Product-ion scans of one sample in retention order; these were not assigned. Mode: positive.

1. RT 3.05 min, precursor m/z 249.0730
mass | Abund
--- | ---
249.074 | 78
247.130 | 28
244.931 | 29
233.078 | 29
211.089 | 13
203.083 | 17
202.106 | 12
195.054 | 14
191.139 | 23
190.113 | 14
190.046 | 11
187.151 | 18
166.073 | 20
145.013 | 19
129.050 | 100
121.025 | 20
117.085 | 16
86.095 | 17

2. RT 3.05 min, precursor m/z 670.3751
mass | Abund
--- | ---
670.373 | 100
668.387 | 16
667.905 | 12
667.381 | 11
659.387 | 10
417.758 | 10
365.190 | 17
349.159 | 10
337.107 | 10
265.153 | 13
221.145 | 13
221.119 | 23
199.125 | 11
177.113 | 19
165.091 | 10
164.108 | 17
133.082 | 46
89.053 | 21

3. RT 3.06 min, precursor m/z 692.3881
mass | Abund
--- | ---
692.390 | 100
690.393 | 12
689.915 | 15
689.880 | 11
683.350 | 8
413.253 | 8
411.279 | 8
392.167 | 10
379.201 | 8
320.197 | 8
316.951 | 8
265.050 | 8
251.153 | 8
183.101 | 8
165.087 | 12
146.098 | 10
133.082 | 18
89.053 | 16

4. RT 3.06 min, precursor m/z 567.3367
mass | Abund
--- | ---
567.333 | 100
565.219 | 6
550.220 | 9
549.301 | 7
533.286 | 6
475.124 | 7
447.092 | 8
428.206 | 9
365.138 | 8
339.159 | 7
338.112 | 23
337.103 | 25
321.175 | 6
316.089 | 10
226.109 | 8
214.113 | 8
181.048 | 8
167.067 | 7

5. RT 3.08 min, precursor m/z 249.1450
mass | Abund
--- | ---
249.148 | 100
241.093 | 8
236.113 | 8
232.070 | 6
211.067 | 5
205.090 | 6
193.081 | 7
191.110 | 8
188.053 | 7
180.980 | 4
176.983 | 5
176.059 | 5
168.086 | 7
160.989 | 6
128.055 | 8
112.022 | 6
80.942 | 7

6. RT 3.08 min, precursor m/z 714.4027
mass | Abund
--- | ---
712.414 | 100
711.928 | 61
662.795 | 93
547.763 | 65
535.134 | 47
485.208 | 45
451.141 | 45
403.215 | 67
365.133 | 71
356.654 | 60
298.170 | 48
221.134 | 63
190.117 | 61
181.048 | 73
168.114 | 47
95.083 | 47
87.040 | 45
79.054 | 51

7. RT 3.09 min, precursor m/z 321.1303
mass | Abund
--- | ---
321.129 | 100
319.209 | 5
319.174 | 6
319.135 | 11
315.106 | 4
261.088 | 4
255.158 | 5
237.115 | 7
234.101 | 4
227.134 | 5
197.076 | 4
181.087 | 4
178.106 | 4
155.090 | 5
151.108 | 4
139.983 | 4
125.096 | 7
99.039 | 4

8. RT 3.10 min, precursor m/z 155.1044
mass | Abund
--- | ---
155.106 | 100
140.056 | 6
140.038 | 7
137.095 | 32
131.963 | 11
127.104 | 11
119.080 | 30
113.961 | 7
113.054 | 9
109.097 | 60
99.077 | 7
99.045 | 6
97.986 | 5
96.084 | 10
95.081 | 89
93.066 | 10
91.047 | 10
85.023 | 13

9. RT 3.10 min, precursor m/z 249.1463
mass | Abund
--- | ---
249.144 | 100
243.039 | 3
242.113 | 2
213.982 | 3
205.083 | 3
189.118 | 2
185.107 | 3
182.055 | 3
177.004 | 3
172.164 | 5
160.010 | 4
138.124 | 2
106.030 | 3
95.006 | 2

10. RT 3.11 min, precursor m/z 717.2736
mass | Abund
--- | ---
717.274 | 100
661.129 | 9
650.377 | 9
620.812 | 9
533.831 | 9
487.960 | 8
487.189 | 8
441.151 | 8
431.099 | 9
407.208 | 15
403.268 | 8
401.115 | 11
391.201 | 11
337.117 | 9
321.175 | 15
191.103 | 8
189.124 | 11
183.103 | 8

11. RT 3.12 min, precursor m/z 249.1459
mass | Abund
--- | ---
249.144 | 100
247.037 | 5
233.018 | 7
227.076 | 5
226.051 | 10
205.112 | 7
204.234 | 8
186.070 | 7
175.000 | 17
171.123 | 6
167.064 | 7
158.992 | 5
137.049 | 13
133.100 | 6
127.110 | 6
113.055 | 7

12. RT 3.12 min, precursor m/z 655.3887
mass | Abund
--- | ---
655.391 | 52
653.362 | 8
560.354 | 7
503.262 | 7
491.787 | 7
429.151 | 7
339.184 | 8
339.112 | 19
338.108 | 85
337.103 | 100
333.101 | 7
311.088 | 9
307.201 | 9
267.124 | 7
197.079 | 6
193.092 | 6
181.042 | 20
107.035 | 7

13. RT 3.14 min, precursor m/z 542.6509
mass | Abund
--- | ---
540.962 | 13
540.635 | 9
540.344 | 9
470.014 | 10
386.248 | 9
375.105 | 10
337.105 | 100
319.117 | 9
219.068 | 9
199.076 | 8
189.101 | 8
166.084 | 9
155.098 | 16
144.076 | 22
133.094 | 9
89.053 | 14
87.041 | 8
80.050 | 10

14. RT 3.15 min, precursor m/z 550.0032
mass | Abund
--- | ---
375.186 | 3
339.112 | 5
338.108 | 20
337.155 | 5
337.105 | 100
243.150 | 3
234.082 | 6
233.079 | 18
199.124 | 6
193.088 | 3
188.102 | 4
177.108 | 10
164.102 | 3
155.099 | 5
133.082 | 13
124.995 | 3
124.076 | 4
102.064 | 3

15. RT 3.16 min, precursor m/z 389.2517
mass | Abund
--- | ---
389.251 | 100
387.180 | 8
387.137 | 7
367.099 | 4
346.115 | 4
343.166 | 5
334.924 | 5
334.273 | 5
333.168 | 4
327.115 | 5
309.207 | 6
308.098 | 5
307.192 | 4
298.100 | 4
279.112 | 9
246.977 | 5
215.022 | 4
123.076 | 7

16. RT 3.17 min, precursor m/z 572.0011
mass | Abund
--- | ---
569.336 | 23
460.197 | 12
407.117 | 11
397.103 | 12
366.138 | 24
365.137 | 100
363.164 | 14
337.102 | 52
293.176 | 11
285.064 | 13
210.103 | 13
206.967 | 11
203.067 | 13
199.122 | 20
188.103 | 11
181.045 | 22
177.114 | 19
111.066 | 12

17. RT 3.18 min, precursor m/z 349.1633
mass | Abund
--- | ---
349.161 | 100
347.182 | 11
323.057 | 7
321.092 | 9
313.097 | 6
305.126 | 5
287.056 | 8
254.103 | 6
244.084 | 5
223.095 | 5
204.082 | 5
201.014 | 5
184.999 | 5
161.057 | 7
150.060 | 5
139.039 | 6
135.107 | 6
123.114 | 5

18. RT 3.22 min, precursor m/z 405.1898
mass | Abund
--- | ---
405.187 | 100
403.185 | 17
395.179 | 7
389.270 | 7
388.206 | 9
387.200 | 7
387.159 | 7
345.159 | 10
291.127 | 11
257.044 | 13
245.131 | 7
233.079 | 25
227.132 | 7
211.132 | 8
164.076 | 8
149.054 | 11
143.065 | 6
94.057 | 8

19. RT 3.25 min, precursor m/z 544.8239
mass | Abund
--- | ---
542.212 | 3
416.148 | 4
390.717 | 4
338.107 | 13
337.104 | 100
336.200 | 4
335.184 | 16
320.189 | 4
291.154 | 4
233.075 | 13
221.146 | 5
217.119 | 3
214.104 | 5
202.082 | 4
177.105 | 11
142.088 | 4
133.085 | 14
124.077 | 6

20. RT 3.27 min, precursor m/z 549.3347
mass | Abund
--- | ---
547.323 | 3
547.278 | 3
546.305 | 3
529.169 | 2
469.506 | 3
350.122 | 2
339.100 | 3
338.108 | 12
337.105 | 100
336.181 | 3
277.154 | 2
251.167 | 2
235.098 | 2
234.093 | 3
233.078 | 12
227.190 | 2
199.037 | 3
158.082 | 2

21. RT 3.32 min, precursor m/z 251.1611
mass | Abund
--- | ---
251.162 | 100
234.112 | 5
233.119 | 8
225.044 | 5
211.077 | 7
206.015 | 8
199.051 | 8
187.073 | 8
186.071 | 4
167.104 | 6
161.134 | 4
157.098 | 4
142.008 | 8
111.115 | 6
105.066 | 6
105.031 | 8
95.084 | 10
93.063 | 6

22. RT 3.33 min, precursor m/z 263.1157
mass | Abund
--- | ---
263.116 | 30
261.111 | 100
253.113 | 3
247.205 | 3
245.142 | 3
241.134 | 3
224.056 | 4
215.064 | 3
201.081 | 3
189.095 | 3
178.945 | 3
172.994 | 3
168.980 | 3
151.073 | 5
139.032 | 5
121.099 | 3
96.992 | 4
90.974 | 3

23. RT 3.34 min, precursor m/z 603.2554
mass | Abund
--- | ---
569.343 | 5
566.055 | 5
565.229 | 5
499.023 | 5
461.181 | 5
456.115 | 5
375.133 | 5
367.148 | 5
366.135 | 14
365.137 | 100
363.176 | 7
337.177 | 5
337.112 | 6
330.103 | 5
261.106 | 10
191.963 | 5
177.090 | 5
170.088 | 4

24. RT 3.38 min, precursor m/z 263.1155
mass | Abund
--- | ---
263.115 | 32
261.110 | 100
261.016 | 2
163.063 | 3

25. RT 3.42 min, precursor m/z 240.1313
mass | Abund
--- | ---
164.076 | 9
163.073 | 100
123.041 | 2
117.087 | 11
105.029 | 23
99.079 | 1

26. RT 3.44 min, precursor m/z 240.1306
mass | Abund
--- | ---
164.077 | 9
163.073 | 100
123.042 | 1
118.091 | 1
117.087 | 13
106.033 | 2
105.029 | 27

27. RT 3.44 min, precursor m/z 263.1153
mass | Abund
--- | ---
263.116 | 27
261.109 | 100
253.017 | 1
211.093 | 2
196.996 | 2
105.030 | 2

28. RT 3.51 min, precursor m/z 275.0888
mass | Abund
--- | ---
275.090 | 100
259.193 | 12
249.088 | 8
239.164 | 8
223.070 | 9
217.073 | 7
215.158 | 7
211.024 | 8
203.055 | 6
175.144 | 7
173.020 | 9
169.085 | 7
157.082 | 9
149.012 | 12
113.095 | 12
109.100 | 12
105.027 | 8
93.066 | 8

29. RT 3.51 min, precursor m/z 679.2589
mass | Abund
--- | ---
676.948 | 6
676.340 | 7
367.140 | 11
366.141 | 26
365.193 | 12
365.135 | 100
358.945 | 7
338.108 | 16
337.104 | 60
309.194 | 8
190.119 | 11
177.111 | 33
175.085 | 6
169.079 | 7
166.087 | 16
155.099 | 7
133.080 | 23
89.056 | 9

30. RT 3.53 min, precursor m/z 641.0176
mass | Abund
--- | ---
639.313 | 13
626.782 | 14
502.984 | 14
403.716 | 13
351.214 | 19
337.108 | 18
323.127 | 14
221.133 | 16
199.122 | 33
188.101 | 14
177.110 | 56
166.087 | 32
146.090 | 36
133.083 | 100
124.078 | 81
102.063 | 15
89.054 | 47
80.049 | 36

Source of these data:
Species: Homo sapiens
MS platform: maXis
Material: skin
Clinical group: healthy
Dataset: DrugMetabolism
Tags: fecal, urine, skin, healthy subjects, drug metabolism
